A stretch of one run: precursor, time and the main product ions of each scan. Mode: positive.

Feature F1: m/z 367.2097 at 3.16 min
<peaks>
367.209 (100)
285.186 (11)
180.102 (6)
84.081 (5)
303.195 (5)
186.092 (4)
194.871 (4)
127.936 (4)
234.036 (4)
157.017 (4)
72.081 (3)
296.964 (3)
307.058 (3)
86.096 (3)
74.103 (3)
57.057 (3)
</peaks>

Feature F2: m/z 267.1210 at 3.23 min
<peaks>
267.121 (100)
120.081 (10)
107.049 (10)
207.102 (9)
101.023 (8)
149.096 (7)
231.102 (7)
249.112 (6)
203.108 (5)
189.092 (5)
81.034 (4)
165.055 (4)
109.065 (4)
55.018 (4)
107.086 (4)
86.097 (4)
221.118 (4)
251.127 (4)
</peaks>

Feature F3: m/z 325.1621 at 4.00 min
<peaks>
325.162 (100)
132.102 (22)
291.123 (16)
86.097 (14)
173.965 (13)
76.022 (13)
288.114 (12)
258.750 (11)
265.222 (11)
195.102 (11)
61.891 (8)
62.983 (8)
52.983 (7)
</peaks>

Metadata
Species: Homo sapiens
Acquired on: Q Exactive
Study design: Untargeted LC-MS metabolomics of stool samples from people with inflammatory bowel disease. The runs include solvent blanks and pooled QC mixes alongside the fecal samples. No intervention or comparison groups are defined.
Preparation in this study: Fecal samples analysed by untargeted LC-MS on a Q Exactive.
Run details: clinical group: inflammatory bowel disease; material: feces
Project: IBD Stool Samples Metabolomics
Accession: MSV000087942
